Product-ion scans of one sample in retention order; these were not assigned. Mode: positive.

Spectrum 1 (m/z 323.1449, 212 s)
        mass       height
     98.1071           20
    123.1201           22
    168.9400           21
    171.1303           19
    186.0721           23
    194.1225           20
    236.8462           18
    243.0798           19
    248.1513           19
    248.9483           19
    249.1367           18
    289.1277           18
    293.0734           24
    304.1806           22
    305.1438           24
    309.9603           31
    321.1705           21
    323.1433          100

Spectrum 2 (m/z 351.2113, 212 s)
        mass       height
     86.0975           27
     88.0382           25
     93.0717           24
    114.0559           24
    133.0629           24
    137.0595           28
    144.0024           28
    175.1105           24
    189.9909           25
    206.0434           27
    213.0786           24
    231.1351           31
    241.0393           23
    243.1264           23
    308.0746           24
    315.2030           26
    319.1515           27
    351.2148          100

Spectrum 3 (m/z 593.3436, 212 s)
        mass       height
    133.0828           75
    177.1100           53
    210.1171           28
    213.1513           28
    237.1373           27
    251.1229           32
    254.1375           29
    277.1438           27
    292.1610           27
    369.1801           42
    452.7526           31
    466.4051           33
    489.2738           28
    533.3242          100
    537.3080           31
    549.3134           30
    563.3251           28
    590.8181           63

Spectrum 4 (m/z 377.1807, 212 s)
        mass       height
    115.0549           38
    157.0755           39
    170.0567           38
    188.0701           36
    197.1058           43
    197.1316           52
    211.0643           42
    213.1098          100
    241.1073           44
    242.1742           43
    250.0901           42
    251.9751           41
    295.2203           38
    297.1590           41
    307.1705           43
    355.1483           40
    359.1649           47
    375.2643           69

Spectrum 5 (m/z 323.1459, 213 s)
        mass       height
    119.0861            8
    120.0807            8
    130.0680           10
    158.0951           10
    197.0788            9
    205.1048           17
    215.1028           10
    219.0672            8
    219.1733           10
    247.0806            8
    251.1593           10
    256.8195            9
    276.3123           10
    279.0184           10
    293.0806            8
    304.2271            8
    318.0933            9
    323.1474          100

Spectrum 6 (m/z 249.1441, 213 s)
        mass       height
    143.0965           18
    145.0266            8
    161.0188           28
    185.0178           23
    188.9995           16
    195.0278           28
    204.0175           23
    207.0734           19
    209.0829           14
    217.0922            9
    221.0039           14
    229.0735           21
    232.0774           19
    236.0967           24
    249.1467          100

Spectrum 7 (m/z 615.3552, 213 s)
        mass       height
     86.0940           36
    133.0860           81
    144.0760          100
    147.0806           34
    157.1082           35
    166.0939           49
    167.0683           36
    219.1173           34
    245.0732           35
    303.1658           39
    313.1328           39
    401.1750           41
    406.8193           35
    470.4979           37
    514.5985           36
    539.5901           40
    612.0396           35
    613.3509           68

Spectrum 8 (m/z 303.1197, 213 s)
        mass       height
     86.0981           20
     95.0464           21
    127.1138           20
    130.1248           18
    136.9525           18
    137.0597          100
    138.0599           20
    170.1115           20
    227.1336           19
    230.8269           23
    241.0767           18
    262.0509           20
    270.1737           20
    273.9718           23
    280.0400           22
    281.1201           19
    287.8166           21
    291.1281           19

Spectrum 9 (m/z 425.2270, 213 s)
        mass       height
     89.0591           72
    124.0829           24
    129.1019           24
    133.0843           32
    136.0759           23
    210.1161           25
    218.1080           24
    232.1259           27
    249.1057           24
    269.0658           22
    318.2175           24
    319.6819           23
    339.6993           25
    356.2335           23
    379.1395           27
    416.9898           24
    423.2302           35
    425.2285          100

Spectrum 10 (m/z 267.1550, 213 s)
        mass       height
     81.0672           47
    105.0342           55
    123.0363           48
    151.0657           44
    171.0420           56
    188.0103           44
    188.0430           66
    200.0374           53
    202.8962           46
    209.1115           41
    211.0965           50
    218.0257           44
    237.0457           42
    245.1075           51
    247.0900           48
    251.1390           52
    257.0747           58
    267.1534          100

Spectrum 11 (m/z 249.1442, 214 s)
        mass       height
     81.0726          100
     97.1025           63
    107.0860           66
    123.1247           75
    182.1004           71
    198.0776           62
    203.0211           75
    211.0648           68
    219.0144           80
    221.1046           92
    222.9402           67
    223.1335           72
    227.1259           81
    229.0947           77
    231.0872           70
    231.1810           70
    233.1204           91
    240.1137           77

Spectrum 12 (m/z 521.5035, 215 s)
        mass       height
    136.0783           51
    158.0677           44
    179.0809           45
    205.0822           53
    213.0268           46
    224.1126           58
    226.1552           44
    268.1136           56
    307.1432           51
    427.2038           43
    434.0803           43
    489.0988           43
    497.2575           43
    498.6076           50
    508.6074           51
    512.0107           45
    519.2958           47
    519.6254          100

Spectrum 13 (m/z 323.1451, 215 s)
        mass       height
    109.0618           29
    110.1035           27
    152.1080           30
    197.1600           32
    213.1052           28
    236.0663           29
    246.0807           35
    249.0556           35
    250.0428           28
    251.1664           31
    253.2029           31
    265.1985           33
    270.1215           30
    278.2147           28
    282.1356           33
    294.1516           42
    305.1600           38
    323.1469          100

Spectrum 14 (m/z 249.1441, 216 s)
        mass       height
    110.0993           24
    117.0706           21
    127.0735           30
    152.9428           22
    165.0159           30
    175.1213           33
    184.0716           32
    197.0649           29
    202.0806           21
    207.2339           29
    209.1093           27
    221.1134           38
    222.0733           26
    229.0706           27
    231.1022           30
    234.0950           35
    241.0737           35
    249.1442          100

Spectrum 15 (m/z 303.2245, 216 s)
        mass       height
    137.0592           50
    151.1269           37
    184.1697          100
    185.1776           47
    205.0793           36
    222.0970           34
    223.0680           34
    225.0699           37
    225.1058           40
    231.0901           33
    238.9463           38
    267.1953           32
    269.1998           39
    269.2227           41
    270.1182           37
    273.1523           36
    287.1937           45
    289.8292           36

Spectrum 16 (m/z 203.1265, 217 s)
        mass       height
     81.0780           35
     93.0679           34
     97.1045           31
    101.0605           29
    107.0856           30
    115.1106           33
    121.1014           60
    125.0579           31
    127.0421           35
    139.1175           65
    141.0706           35
    149.0909           31
    167.1086           29
    168.1058           33
    181.0840           31
    185.1163           54
    193.1011           32
    203.1240          100

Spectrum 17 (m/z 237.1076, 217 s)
        mass       height
     95.0852           33
    120.0350           45
    129.0917           42
    155.0818           33
    155.9306           37
    163.0252           37
    164.0611           27
    179.0756           34
    183.1116           31
    195.0390           34
    195.1036           44
    196.0549           37
    199.0227           29
    201.1312           28
    206.0952           31
    208.0771           31
    216.0585           27
    237.1095          100

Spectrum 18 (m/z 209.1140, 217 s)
        mass       height
     95.0852           21
    107.0905           24
    111.0537           20
    125.9809           22
    131.0072           24
    133.0493           27
    133.1010           56
    135.1157           30
    137.0959           46
    140.9596           17
    149.1322           32
    164.1554           18
    180.0330           19
    181.0866           22
    186.0806           21
    191.1407           29
    193.1536           20
    209.1133          100

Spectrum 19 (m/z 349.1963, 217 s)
        mass       height
     97.0633           18
     99.0795           19
    119.0796           14
    139.0803           14
    139.1108           15
    155.0694           14
    175.9995           15
    198.1252           18
    232.1078           15
    267.1208           15
    287.1688           15
    291.1657           14
    307.1258           15
    314.1480           15
    331.1160           22
    331.2211           16
    347.1883           16
    349.1945          100

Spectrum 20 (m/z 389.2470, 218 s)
        mass       height
    116.0692            4
    157.0858            5
    168.1109            5
    177.0837            4
    190.0654            4
    199.0816            4
    219.0556            4
    266.2203            6
    291.0672            4
    307.2478            4
    340.9442            4
    351.2143            4
    371.2218            5
    381.0060            5
    387.1275            6
    387.1963           16
    387.2939            4
    389.2483          100

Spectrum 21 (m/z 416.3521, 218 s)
        mass       height
    134.0521            4
    176.1078            4
    182.1065            4
    239.0602            4
    243.1051            4
    251.0887            5
    262.1477            5
    274.8258            4
    300.0863            4
    351.1173            4
    358.1821            5
    369.7508            6
    381.3168            4
    383.1300            5
    389.2211            6
    398.9620            5
    399.1131            4
    416.3506          100

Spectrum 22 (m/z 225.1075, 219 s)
        mass       height
     83.0449           31
     99.9710           28
    100.1084           31
    111.1145           26
    125.0958           26
    127.9748           29
    157.0509           28
    161.9706           51
    183.0901           27
    184.9475           27
    184.9908           25
    191.0352           41
    192.0488           38
    192.0855           51
    196.0855           29
    205.0793           32
    212.0780           32
    225.1054          100

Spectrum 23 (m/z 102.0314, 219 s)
        mass       height
     79.0167          100
     82.0188           10
     88.0226           67
     88.9914            9
     89.0215            9
     91.0230           10
     91.8604           11
     96.9320            9
     97.0273           26
    100.0308           11

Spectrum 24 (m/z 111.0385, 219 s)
        mass       height
     79.0166           67
     88.0032           52
     88.0208          100
     90.0044           52
     91.0098           59
     91.1123           23
     97.0084           99
     97.0282           52
     98.0146           43
     98.9587           28
     99.0154           53
    100.0129           52
    100.0327           48
    101.0465           25
    102.0372           48
    102.9580           25
    109.0193           47
    111.0369           96

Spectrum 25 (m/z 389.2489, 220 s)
        mass       height
     76.0423           10
    149.0132            9
    189.0926            9
    192.0929           11
    203.1232           10
    204.0802           10
    231.0448           12
    231.1214           20
    237.0949           11
    277.0938           10
    317.1217           10
    326.0941            9
    331.0654            9
    331.1523           11
    337.1915           11
    374.1880            9
    382.9742           13
    389.2509          100

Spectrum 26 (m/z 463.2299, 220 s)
        mass       height
     87.0495           54
    131.0482           80
    133.0831           80
    173.0543           69
    177.1155           78
    185.0975           61
    196.0521           51
    199.1173           49
    262.1768           53
    283.1730           79
    308.1732           79
    317.1288           50
    331.1197           58
    349.1855          100
    438.2199           56
    441.2540           52
    453.2576           50
    461.2593           63

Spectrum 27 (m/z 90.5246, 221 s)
        mass       height
     79.0153           25
     80.5412           16
     81.5176           23
     88.0228          100
     88.5058           27
     90.5264           29

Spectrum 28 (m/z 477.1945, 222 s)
        mass       height
    111.0439           28
    129.0515           15
    133.0861           33
    144.0719           18
    185.0796          100
    186.0796           18
    199.1265           15
    203.0921           30
    221.1371           24
    238.1853           15
    283.0923           14
    313.1303           19
    331.1378           67
    332.1392           31
    339.1091           14
    459.1955           18
    463.5649           15
    475.2289           16

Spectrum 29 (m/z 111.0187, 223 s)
        mass       height
     79.0153           41
     87.0030           38
     88.0061           29
     88.0222          100
     89.0026           41
     90.0061           30
     91.0039           35
     91.0267           29
     92.0034           36
     97.0083           35
     98.8893           17
     99.0114           72
    100.0147           36
    106.0123           34
    107.0158           32
    108.0228           24
    109.0179           33

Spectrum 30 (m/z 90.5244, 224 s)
        mass       height
     78.9735            7
     79.0178          100
     79.0442           18
     79.0690           14
     87.0030           15
     88.0211           66

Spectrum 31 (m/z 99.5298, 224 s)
        mass       height
     79.0531           69
     87.0049           88
     88.0046           94
     88.0240          100
     89.0044           76
     97.0122           79
     98.0086           96

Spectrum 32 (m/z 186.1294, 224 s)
        mass       height
     95.0812           63
    111.9825           63
    117.9831           55
    119.9750           61
    125.9831           60
    128.0939           66
    135.0539           71
    143.9595           95
    143.9929           68
    145.1080           55
    146.1070           94
    146.1263           58
    155.0419           83
    161.0212           66
    163.1129           58
    163.9691           99
    181.1310          100
    181.1533           55

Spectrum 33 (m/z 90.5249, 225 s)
        mass       height
     79.0159           46
     80.0169            4
     88.0212          100

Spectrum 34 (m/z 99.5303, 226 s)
        mass       height
     78.9134           41
     88.0193           42
     88.0364           13
     97.0063          100
     98.0244           51

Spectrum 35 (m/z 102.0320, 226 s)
        mass       height
     79.0171          100
     79.1080            4
     79.9813            3
     87.8889           12
     88.0235           62
     88.0718            2
     91.0239           12
     91.0685            6
     93.0314            7
     97.0275           23
     99.0081           12
    100.0304           14

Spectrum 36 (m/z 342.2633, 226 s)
        mass       height
    140.1418           27
    163.0738           57
    176.1234           27
    189.1197           31
    208.0998           31
    209.0828           26
    212.9771           26
    226.0202           37
    229.1246           33
    235.9621           26
    249.0710           31
    251.1861           28
    289.1006           28
    289.1956           27
    321.9667           27
    323.1319           30
    339.1161           31
    342.2630          100

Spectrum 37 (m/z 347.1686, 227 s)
        mass       height
    101.0569           38
    111.0443           50
    129.0538           46
    130.0566           13
    147.0663           30
    161.1146           13
    183.0682           19
    193.1561           13
    201.1113          100
    202.1123           26
    219.1319           14
    263.1085           17
    283.1322           17
    299.1591           16
    303.1031           16
    307.2544           14
    329.1595           37
    345.3714           22

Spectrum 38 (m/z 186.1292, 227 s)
        mass       height
     97.1024           27
     99.0576           21
    104.0533           21
    105.0708           26
    127.0902           25
    128.9491           23
    139.9922           21
    144.9642           28
    149.0931           22
    152.0554           27
    162.9665           22
    163.1140          100
    164.0532           23
    164.1246           21
    164.9645           23
    171.0731           27
    182.1350           21
    186.1309           21

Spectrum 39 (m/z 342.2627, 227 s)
        mass       height
    102.0572           31
    119.0534           32
    163.0752           34
    165.0898           30
    167.7986           33
    180.1128           30
    189.0923           31
    224.0229           38
    261.1429           34
    276.1269           31
    279.1844           35
    281.1565           46
    287.1785           32
    297.1282           32
    309.0458           34
    312.1500           33
    324.2151           34
    342.2662          100

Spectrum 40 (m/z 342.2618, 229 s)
        mass       height
    123.1132           33
    163.0758           34
    177.0675           27
    207.1276           30
    214.1550           29
    241.1198           35
    262.1377           34
    263.1020           34
    263.1956           30
    269.0982           32
    291.0566           31
    307.3555           29
    313.2029           30
    323.1676           40
    325.1671           33
    325.1922           33
    331.1988           29
    342.2659          100

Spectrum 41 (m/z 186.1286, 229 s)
        mass       height
     99.0635           32
    100.9643           26
    116.9735           21
    126.9647           28
    132.0798           40
    135.0816           28
    141.0941           35
    143.9541           64
    143.9905           41
    145.1039           42
    152.0603           40
    157.0257           34
    162.0025           25
    163.1113          100
    167.1084           35
    169.1289           32
    179.9739           25
    181.1212           33

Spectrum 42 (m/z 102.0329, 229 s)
        mass       height
     79.0157           96
     82.0214           13
     84.9604            9
     87.9337           11
     88.0230          100
     88.0438            8
     89.0307            5
     90.0571            7
     91.0242           12
     91.8846            6
     91.9156            3
     94.8737            5
     97.0275           51
     99.0754            3
     99.9888            5
    100.0326           11

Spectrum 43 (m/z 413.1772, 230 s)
        mass       height
     84.0818           68
     89.0607           66
    110.0971           88
    151.0704           71
    162.0479           64
    207.1046           67
    211.0499           91
    293.1177           66
    299.1006           64
    300.1237           69
    313.1359          100
    381.7865           71
    384.1623           83
    389.1833           69
    390.6964           66
    394.2132           87
    409.1584           63
    411.2379           87

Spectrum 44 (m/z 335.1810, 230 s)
        mass       height
    123.0384            9
    135.1186            9
    137.0619            9
    151.0777           10
    154.1040            9
    196.0406           10
    203.0632           10
    203.0916            9
    205.0989           11
    239.1336           10
    256.1116           11
    267.1526           11
    287.0537            9
    291.0803            9
    299.1419            9
    326.1834           11
    333.1618           10
    335.1824          100

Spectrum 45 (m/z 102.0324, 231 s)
        mass       height
     76.0874           14
     79.0169          100
     84.8758           15
     84.9565           14
     88.0215           40
     88.0775            3
     88.9125            5
     91.0249           11
     91.0458           14
     92.0264           15
     97.0268           40
     99.0042            7
    100.0008            4
    100.0319           33

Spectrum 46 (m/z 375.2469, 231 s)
        mass       height
    133.0906            8
    195.0778            9
    198.1906            9
    207.0189            8
    209.1187           11
    242.2109          100
    243.2123           16
    275.1358            8
    287.0641            7
    308.0819            7
    311.2093            8
    312.0700            9
    338.8524            8
    344.0968            7
    353.1113            8
    356.2560            7
    359.2155            7
    375.2506           10

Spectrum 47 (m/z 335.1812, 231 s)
        mass       height
    163.0734           18
    164.0100           20
    197.0285           23
    227.0417           18
    244.0367           19
    247.0337           21
    255.0809           19
    265.0718           22
    274.8982           20
    283.0922           23
    284.9101           20
    291.0975           22
    298.1551           19
    301.1869           19
    314.1266           27
    327.3566           26
    333.2348           21
    335.1820          100

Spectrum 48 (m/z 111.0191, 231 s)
        mass       height
     78.9983            5
     79.0172           26
     86.9641           26
     88.0037           32
     88.0192           37
     89.0026           27
     89.0176           28
     90.0100           35
     93.9803           17
     97.0097          100
     97.0319           30
     99.0113           34
     99.9451            8
    100.0090           61
    100.0725           10
    102.0321           33
    109.0172           58
    111.0177           32

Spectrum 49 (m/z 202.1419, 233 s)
        mass       height
     76.0381          100
    105.0689           40
    109.0978           49
    127.1164           45
    141.1061           55
    154.0796           43
    155.1040           32
    156.1170           45
    162.0103           41
    167.1086           63
    169.0179           38
    170.0778           56
    176.9671           31
    177.9693           41
    178.9983           32
    179.0542           42
    181.0384           32
    202.1408           78

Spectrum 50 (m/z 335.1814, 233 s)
        mass       height
     95.0367           34
    110.9760           31
    143.0918           31
    173.1307           29
    202.1117           36
    220.9270           33
    250.0836           35
    253.1110           31
    261.1915           28
    265.0872           29
    267.0782           35
    267.1693           36
    272.1664           30
    290.1717           40
    292.1206           30
    292.1955           30
    324.7011           32
    335.1860          100

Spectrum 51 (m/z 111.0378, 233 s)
        mass       height
     88.0047           92
     88.0215           48
     91.0078           48
     97.0241           84
    100.0116           84
    102.1256           40
    109.0208          100
    111.0369           75

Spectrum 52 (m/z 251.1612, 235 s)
        mass       height
     97.1006           13
    116.0457           14
    138.0916           12
    143.0895           14
    149.1031            9
    153.0512           14
    154.9381           11
    158.0677           17
    159.0927           10
    161.8458           12
    167.0650            9
    182.0763            9
    193.1205           11
    217.0836           17
    218.7995           17
    221.1609            9
    231.0539           10
    251.1610          100

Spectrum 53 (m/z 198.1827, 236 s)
        mass       height
     91.0516            7
     92.0590           10
     95.0853            7
     99.0756           10
    129.0126            9
    139.0334            9
    147.1012            8
    148.0163           10
    151.0732            9
    156.0151            7
    158.9622            7
    160.9937            7
    165.0696            7
    173.1124            9
    178.1006           30
    187.1028           43
    196.1091           24
    198.1861          100

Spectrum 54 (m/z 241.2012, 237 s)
        mass       height
     81.0691            5
     95.0659            8
    123.1186           13
    123.1380            5
    140.1439           12
    156.1047            5
    157.0859            6
    167.1062            7
    191.0848            7
    195.0975           10
    197.1656            5
    199.9560            5
    207.1366            6
    221.0426            7
    222.0859            6
    223.1722            5
    232.1474            5
    241.2030          100

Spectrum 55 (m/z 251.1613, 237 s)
        mass       height
    110.1078           17
    127.0355           18
    156.0823           18
    169.1241           14
    183.0605           17
    185.0775           20
    188.1224           25
    191.1178           18
    198.0749           17
    206.0353           22
    212.1158           19
    216.1025           25
    218.8201           31
    219.0734           14
    225.0194           20
    230.1141           19
    233.1482           19
    251.1630          100

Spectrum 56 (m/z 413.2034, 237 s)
        mass       height
    111.0810           59
    140.1488           56
    175.1452           69
    179.1050           61
    190.0874           74
    193.1510           56
    197.0747          100
    209.2617           61
    211.1227           58
    257.9181           61
    267.1175           61
    275.1362           62
    340.1547           56
    345.1835           56
    371.1799           62
    392.2291           68
    393.2269           62
    411.2151           68

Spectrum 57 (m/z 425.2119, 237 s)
        mass       height
     95.0853           15
    100.0766           17
    128.0874           16
    137.0931           18
    176.0128           21
    178.1208           16
    183.0605           20
    225.1089           26
    228.7726           20
    305.1509           17
    332.1600           20
    333.2273           15
    405.0795           16
    406.2139           21
    407.3137           17
    423.1989           27
    423.2515           20
    425.2141          100

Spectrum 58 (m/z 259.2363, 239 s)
        mass       height
    102.0633            3
    105.1036            4
    149.8938            5
    156.0796            4
    172.9683            6
    177.0889            4
    193.7902            5
    194.0673            7
    198.1848          100
    199.1878           15
    212.0836            5
    220.0670            5
    237.1008            5
    242.2100           18
    243.2221            7
    249.1371            6
    251.1011            5
    259.2381           60

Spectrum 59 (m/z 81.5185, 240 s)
        mass       height
     79.0141          100
     79.0726           25
     79.5192           66
     79.7448            9

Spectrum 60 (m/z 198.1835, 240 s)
        mass       height
     97.0613           16
    105.0730           26
    121.0969           20
    139.0732            4
    142.0888           14
    153.1250           14
    155.0172           19
    158.9546           17
    163.0404           17
    176.9883           26
    178.0994           18
    181.0115           25
    187.1092           28
    188.0703           25
    195.1307           25
    196.1049           25
    198.1869          100

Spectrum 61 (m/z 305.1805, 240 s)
        mass       height
    117.0684           33
    137.0550           31
    141.9774           26
    163.0480           30
    192.0652           27
    197.0453           25
    208.1315           26
    214.0940           27
    236.1212           30
    245.1488          100
    255.0941           25
    265.1918           27
    268.1819           28
    271.1428           27
    273.1291           24
    287.2042           28
    297.1319           36
    305.1811           70

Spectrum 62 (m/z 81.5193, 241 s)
        mass       height
     79.0162          100
     79.1752           11

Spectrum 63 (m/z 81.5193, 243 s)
        mass       height
     79.0170          100
     79.5210           69

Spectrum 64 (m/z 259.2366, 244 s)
        mass       height
     80.9472            3
    105.1005            3
    116.0348            3
    116.9069            3
    135.1141            3
    145.0505            3
    177.9666            3
    198.1851          100
    198.2247            3
    199.1871           17
    202.0692            4
    236.1150            3
    241.8127            3
    242.2123           11
    243.2135            6
    243.9435            3
    248.0764            3
    259.2383           72

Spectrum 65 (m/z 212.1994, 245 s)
        mass       height
     84.9584            9
     95.0872           13
    125.9881           12
    126.9614           12
    128.9583           17
    135.1235           13
    137.0482           13
    143.9956           26
    149.0569           14
    149.0958           12
    153.0192           16
    168.0775           16
    173.0051           13
    175.0977           15
    180.1078           11
    192.1730           22
    195.1447           21
    212.2013          100

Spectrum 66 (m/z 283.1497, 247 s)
        mass       height
     93.0680           16
    107.0818           19
    119.0861           18
    199.1083           23
    203.9919           17
    206.0808           18
    207.0963           17
    209.1578           19
    231.1435           17
    250.1024           20
    258.1416           17
    261.1078           21
    263.1087           18
    264.1331           16
    265.1866           19
    268.1461           23
    281.2281           19
    283.1534          100

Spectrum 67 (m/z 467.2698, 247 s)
        mass       height
    102.0664           31
    106.0586           32
    124.0813           36
    133.0831           33
    137.0620           32
    152.0580           31
    177.1111           68
    188.1058           31
    221.1459           57
    222.0644           34
    247.1495           52
    311.2199           53
    429.3081           33
    449.2599           57
    465.1627           46
    465.2485           38
    465.2648           46
    467.2739          100

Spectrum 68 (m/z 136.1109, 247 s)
        mass       height
    113.0402           35
    117.9529           23
    121.0860           33
    127.9612           33
    136.1121          100

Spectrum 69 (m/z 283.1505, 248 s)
        mass       height
     81.0725           29
     83.0847           38
    101.0564           36
    153.0215           41
    155.0692           30
    167.1419           29
    169.1963           27
    183.1733           31
    209.0800           29
    217.0686           39
    221.1073           45
    221.1991           39
    223.1807           27
    238.0732           36
    265.2111           31
    267.1431           30
    281.0966           35
    283.1498          100

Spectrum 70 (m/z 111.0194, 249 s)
        mass       height
     79.0159           57
     79.0354           33
     79.1062           27
     82.0179           27
     87.0014           51
     88.0018           54
     88.0213          100
     88.0438           82
     97.0083           53
     97.0250           54
     99.0162           43
     99.9451           54
    100.0119           82
    100.0326           45
    100.9864           37
    108.0167           53
    109.0388           48
    111.0158           41

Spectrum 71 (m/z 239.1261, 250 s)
        mass       height
     83.0793           16
     84.0800           17
    105.0328           51
    117.0899           31
    117.9291           16
    137.0573           18
    153.0117           16
    163.0755          100
    164.0850           17
    165.1655           16
    171.1028           20
    202.1569           18
    213.0382           20
    219.0878           18
    221.1458           16
    223.1362           20
    237.1743           30
    239.1240           27

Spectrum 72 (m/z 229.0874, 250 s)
        mass       height
     83.0848           40
     97.0946           41
    118.9645           41
    119.0817           34
    123.1202           37
    145.9291           39
    159.0298           42
    165.1255          100
    166.9953           36
    183.1411           71
    185.0123           36
    201.0040           36
    209.0656           46
    210.1750           40
    211.1283           38
    218.0697           39
    221.0364           36
    229.0885           47

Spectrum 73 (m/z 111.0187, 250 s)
        mass       height
     77.9985           48
     78.9965           64
     79.0142           27
     82.0233           56
     87.0030           43
     88.0177           88
     88.0302           53
     91.1122           13
     97.0084           52
     98.9576           44
     99.0122           52
    100.0058          100
    101.0084           54
    104.0432           52
    106.0176           63
    109.0389           52
    111.0187           55

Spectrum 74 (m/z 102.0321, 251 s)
        mass       height
     75.0080           12
     79.0169          100
     79.0585            3
     79.0921            4
     80.0152            9
     83.0395            5
     84.9565            9
     88.0230           86
     91.0242           32
     93.9109            7
     94.9145           11
     97.0284           25
    100.0307            8
    102.0331           13

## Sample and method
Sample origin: Homo sapiens
Acquired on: maXis
Material: hand skin swab
Method: maXis Impact, ESI positive
Extract: ethanol-water (1:1)
Time: 4 months after first collection (Time2)
Data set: Trace detection 10 volunteers 4 months later Time2
Accession: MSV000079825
